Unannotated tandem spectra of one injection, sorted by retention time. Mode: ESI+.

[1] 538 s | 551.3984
strong (>30%): 97.0061 171.0987 177.0888 217.1957 261.1226 296.3173 305.1575 346.3780 369.2012 510.4210 511.2841 511.3741 534.4854 549.3568

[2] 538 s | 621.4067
strong (>30%): 122.0954 129.9846 134.9995 158.9604 159.1136 233.1847 245.2419 335.2229 510.2718 511.2589 513.3159 534.3427 583.3981 619.3992

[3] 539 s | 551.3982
strong (>30%): 92.9947 105.0676 107.9681 123.1139 286.3380 298.3433 369.2024 370.2204 390.0607 401.8111 446.2785 503.8328 509.3834 549.6304

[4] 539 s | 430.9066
strong (>30%): 90.9731 91.0566 122.0561 137.1382 158.9627 182.1092 184.8944 203.9494 210.8833 226.9572 267.1236 316.2337 401.2328 428.3787

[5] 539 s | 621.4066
strong (>30%): 621.4136
medium (5-30%): 147.0760 208.1722 226.9469 313.7186 331.1076 398.1440 454.2141 455.2305 566.3170 618.4380 619.4066 619.4174 619.7157

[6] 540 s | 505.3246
strong (>30%): 107.0847 129.9895 139.0773 147.1194 189.1624 243.1958 259.1184 263.1535 286.2336 298.2990 458.4532 468.3449 468.4066 503.3130

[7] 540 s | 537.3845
strong (>30%): 113.0904 119.0839 129.9931 148.0844 162.9633 182.0791 226.9510 318.7908 337.8054 339.2080 369.2044 371.1902 485.4191 535.4337

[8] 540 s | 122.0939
strong (>30%): 106.0658 107.0709
medium (5-30%): 92.0451 93.0542 108.0788 108.9154

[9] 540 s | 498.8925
strong (>30%): 158.9704 160.9698 203.1743 211.1402 226.9753 249.1387 294.0688 322.2118 327.2727 330.1632 496.3421 496.4673 496.8078 497.3728

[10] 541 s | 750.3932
strong (>30%): 709.3777 710.3824 711.3795
medium (5-30%): 226.9513 333.0640 489.1757 533.3326 631.4252 693.3525 694.3437 695.3626 712.3887 721.4167 747.4395

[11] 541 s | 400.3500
strong (>30%): 400.3552
medium (5-30%): 129.9896 169.0823 198.0940 200.1359 259.1937 271.1695 273.2153 283.1207 284.1263 358.1411 358.3533 384.3285 385.3293

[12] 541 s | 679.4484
strong (>30%): 90.9770 135.1202 176.1477 225.0363 240.1112 355.0743 427.0437 439.1969 464.2849 591.6111 603.4191 607.4073 677.4256 677.4704

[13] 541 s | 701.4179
strong (>30%): 158.9662 226.9480 362.9269 645.3751 664.3352 699.4688 701.4272
medium (5-30%): 58.0055 157.0844 236.0543 253.0712 456.2869 537.3992 685.1675

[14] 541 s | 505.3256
strong (>30%): 82.1084 106.0103 151.1519 156.1777 171.0602 172.1187 186.8947 200.1359 250.0695 265.1107 353.2361 394.1559 445.3584 503.3046

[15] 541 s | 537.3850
strong (>30%): 537.3912
medium (5-30%): 153.0516 158.9556 294.7922 332.2273 360.1106 369.2198 403.3681 420.7975 444.1445 492.1993 500.4068 535.3422
weak (<5%): 87.9608

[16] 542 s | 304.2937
strong (>30%): 91.0542 114.0660 120.0936 120.9567 129.9258 174.1218 204.1803 211.8901 212.2383 213.2391 246.1001 247.1285 256.1105 286.1423

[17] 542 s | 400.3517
strong (>30%): 384.3171 400.3561
medium (5-30%): 107.0846 115.1142 189.1152 244.1568 245.1736 272.0547 286.2602 286.7723 324.1505 342.2604 342.2899 385.3300

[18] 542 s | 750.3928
strong (>30%): 709.3790 710.3785 711.3823 712.3839
medium (5-30%): 106.0367 159.1087 253.1124 317.0443 470.2861 568.9041 693.3489 694.3390 720.4800 744.1490

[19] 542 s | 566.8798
strong (>30%): 109.0856 122.0933 176.1368 190.1709 209.1812 226.9548 248.0022 387.1175 510.8797 525.4077 563.3810 564.3808 565.3339 565.3756

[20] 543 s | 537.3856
strong (>30%): 537.3909
weak (<5%): 95.0827 129.9858 149.1319 220.1712 243.1733 264.2548 268.8888 272.1986 369.2051 528.2543 534.3376 535.3939 535.4885

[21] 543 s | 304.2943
strong (>30%): 91.0543 191.0196 212.2358 230.1912 258.1097 286.2259 304.2935
medium (5-30%): 60.9493 113.0624 122.0623 169.1178 185.1103 204.1875 260.1070

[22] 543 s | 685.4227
strong (>30%): 685.4307
medium (5-30%): 147.0634 155.0275 207.0359 221.0842 285.0092 287.0582 341.0138 355.0729 359.0255 359.0983 477.9734 664.1140 683.4399

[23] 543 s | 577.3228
strong (>30%): 168.9361 240.9590 242.9570 409.1418 411.1387 537.4026
medium (5-30%): 160.8707 170.9389 223.9499 241.9579 333.2468 513.3650 539.4384 546.1669

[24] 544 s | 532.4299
strong (>30%): 143.0146
medium (5-30%): 70.0151 115.0216 138.0740 144.0238 145.0165 158.9628 161.0258 169.1825 325.2293 369.2087 431.2642 445.2600 529.8016

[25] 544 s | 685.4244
strong (>30%): 685.4333
medium (5-30%): 222.0683 279.1199 324.9827 325.3190 341.0110 345.2302 359.0111 400.9532 431.0905 475.0059 551.6974 662.0842 683.4241

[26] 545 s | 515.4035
strong (>30%): 143.0151 144.0177 161.0272 513.4016
medium (5-30%): 133.0982 135.1147 145.0188 155.0820 160.1268 172.8787 186.1462 205.1234 257.2387 296.2389

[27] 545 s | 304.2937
strong (>30%): 212.2366 213.2368
medium (5-30%): 56.0528 72.8802 91.0558 92.0543 149.1136 205.1471 211.2151 230.1579 245.1325 258.2228 286.1354 288.1822

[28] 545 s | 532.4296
strong (>30%): 143.0155 161.0236
medium (5-30%): 104.9992 107.0061 115.0203 145.0069 389.2538 431.3302 487.3308 491.3619 493.3471 498.7729 529.4398 530.3766

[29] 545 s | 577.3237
strong (>30%): 240.9590 242.9558
medium (5-30%): 168.9361 170.9369 186.9495 222.9455 224.9428 241.9634 409.1489 410.1556 411.1401 575.3799 575.3982 577.3309

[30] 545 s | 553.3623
strong (>30%): 550.6287 551.3529 551.6280
medium (5-30%): 95.0827 176.0043 201.1669 231.0526 264.1350 285.1358 298.3433 369.2009 432.3146 465.2570 528.8535

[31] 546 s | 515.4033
strong (>30%): 143.0143
medium (5-30%): 117.0248 118.0325 126.1087 149.1273 187.1438 200.8709 235.1127 256.1995 310.2621 336.7993 477.3130 513.4135 513.5297

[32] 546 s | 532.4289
strong (>30%): 143.0163
medium (5-30%): 115.0232 117.0183 127.1591 144.0134 161.0274 173.0334 199.0668 316.8032 487.3273 529.5322
weak (<5%): 119.0163 172.8685 226.9477

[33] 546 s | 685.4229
strong (>30%): 112.1143 150.0573 221.0873 266.9989 269.0295 341.0177 355.0794 482.4929 499.3697 537.3960 538.3903 652.0651 683.4360
medium (5-30%): 510.8075

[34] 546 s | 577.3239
strong (>30%): 168.9384 240.9581 242.9560 577.3256
medium (5-30%): 131.1195 172.9261 186.9471 222.9502 241.9629 244.9521 409.1451 410.1594 411.1534 575.4255

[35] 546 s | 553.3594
strong (>30%): 162.9274 183.1768 254.1297 271.1656 298.3496 313.1815 349.2662 483.3021 510.3827 511.4104 550.6141 550.6288 551.4184 551.6347

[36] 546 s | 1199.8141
strong (>30%): 537.3925 538.3924
medium (5-30%): 220.1724 539.3895 685.4315 686.4356
weak (<5%): 219.1736 535.4156 540.3940 563.2219 607.3942 686.5210 687.4507 1197.7585

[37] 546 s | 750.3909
strong (>30%): 693.3506 709.3823 710.3835 711.3766 712.3710
medium (5-30%): 172.0817 237.0271 293.1370 315.1015 487.1841 653.3105 694.3536 695.3237 695.3562

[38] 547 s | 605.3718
strong (>30%): 537.3942 538.3976
medium (5-30%): 129.9847 226.9387 313.9402 402.2453 497.7031 538.4521 539.4038 563.4377 564.4263 570.3669 590.3419 603.3879

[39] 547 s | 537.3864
strong (>30%): 369.2060
medium (5-30%): 129.9895 143.0105 145.1008 259.2098 371.2091 400.2803 468.1351 479.9962 485.7958 490.4435 496.3683 517.3700 533.1053

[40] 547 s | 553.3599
strong (>30%): 550.6349 551.6236
medium (5-30%): 97.0985 115.9659 137.1311 140.9638 140.9850 190.1601 209.1094 216.0712 232.9846 296.3427 298.3483 551.3639

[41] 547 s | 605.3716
strong (>30%): 537.3934 538.4013
medium (5-30%): 109.1002 122.0994 129.9895 134.9189 184.8808 216.9792 441.2720 470.7359 521.0936 539.3927 562.3958 563.4265

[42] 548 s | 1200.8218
strong (>30%): 537.3945
medium (5-30%): 538.3978 539.3967 540.3970 685.4347 686.4388
weak (<5%): 369.1842 664.4649

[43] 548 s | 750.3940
strong (>30%): 537.3935 709.3801 710.3695 711.3755 712.3828
medium (5-30%): 83.9293 219.0098 487.1990 505.1730 679.7903 693.3315 694.3364 695.3338 713.3787

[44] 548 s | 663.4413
strong (>30%): 345.1628 439.2039 495.2620 551.3217 552.3257 607.3879 608.3889
medium (5-30%): 289.0984 311.2962 383.1352 401.2197 496.2628 497.2540 553.3359

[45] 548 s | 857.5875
strong (>30%): 755.5079 756.5058 757.5159
medium (5-30%): 131.0696 143.0224 199.1261 226.9661 243.1288 338.3284 459.2802 469.5746 701.4449 753.4843 855.9839

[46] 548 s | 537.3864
strong (>30%): 123.1160 129.9865 135.1212 145.0205 176.9328 251.2195 281.3013 305.2345 315.8194 369.2054 370.2058 450.0197 500.9637 524.2694

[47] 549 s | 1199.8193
strong (>30%): 537.3936 538.3985
medium (5-30%): 539.3964 685.4295 686.4396
weak (<5%): 540.3940 664.4587 687.4443

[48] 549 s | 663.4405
strong (>30%): 439.2020 495.2688 496.2703 551.3287 552.3386 607.3870 608.3915 663.4460
medium (5-30%): 289.0948 345.1619 377.6715 383.1396 401.2214 609.3929

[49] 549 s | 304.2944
strong (>30%): 91.0547 99.0459 107.0743 115.9672 133.9495 134.9397 144.9330 164.9331 187.0358 198.1217 212.2376 242.0918 302.2547 304.2948

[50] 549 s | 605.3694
strong (>30%): 537.3930
medium (5-30%): 123.1270 163.1151 163.1461 180.9478 217.9741 222.9959 261.1134 333.1241 386.2448 467.8076 538.3990 539.4104 603.4816

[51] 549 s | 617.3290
strong (>30%): 240.9572 242.9577 409.1443 577.3314 579.3279
medium (5-30%): 162.9349 168.9394 186.9490 188.9515 222.9489 329.1104 411.1386 578.3295 580.3240

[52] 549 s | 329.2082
strong (>30%): 102.9131 116.9295 120.9283 134.9425 144.9360 146.9377 162.9347 167.0075 180.9397 182.9433 184.9416 202.9641 204.9808 216.9745

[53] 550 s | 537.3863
strong (>30%): 537.3924
weak (<5%): 99.0002 135.1175 155.0698 169.9525 185.1241 187.1427 203.1538 217.1870 354.0848 369.2045 370.2063 406.1507 485.4308

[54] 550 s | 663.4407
strong (>30%): 345.1552 439.2042 495.2611 551.3252 552.3326 607.3896 608.4001
medium (5-30%): 289.0955 401.2168 440.2058 496.2657 498.2759 553.3181 609.4079

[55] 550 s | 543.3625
strong (>30%): 162.9384 180.9463 182.9331 202.9836 218.9955 222.9728 233.0116 234.9502 252.9756 329.1006 509.1455 540.3925 541.3893 541.4457

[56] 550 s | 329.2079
strong (>30%): 116.9286 136.9371 144.9352 162.9338 180.9453 182.9429 194.9235
medium (5-30%): 102.9144 164.9299 172.9810 216.9807 219.0033 220.9914 222.9534

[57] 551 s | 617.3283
strong (>30%): 160.9686 180.9439 240.9587 242.9576 329.1111 409.1450 577.3359 578.3286 579.3318
medium (5-30%): 162.9348 216.9833 222.9462 232.9963 411.1471

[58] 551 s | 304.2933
strong (>30%): 143.9663 144.9879 163.9392 184.9968 212.2307 302.2751
medium (5-30%): 98.8638 126.9729 132.9469 140.9918 148.9596 162.9342 172.1104 213.2364

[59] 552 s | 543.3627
strong (>30%): 162.9362 180.9461 218.9968 329.1072 540.3945
medium (5-30%): 146.9389 171.0246 182.9388 208.9739 220.9822 233.0114 261.0381 403.1352 541.4022

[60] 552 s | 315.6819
strong (>30%): 132.0830 134.9393 144.9734 160.9516 164.9967 165.9312 180.9460 182.1033 198.1354 199.1537 212.1303 229.0995 232.9932 279.0819

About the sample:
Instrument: maXis
Dose: 10 µM
Run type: standard
Extract: methanol
Study: NIH Pharmacologically Active Library
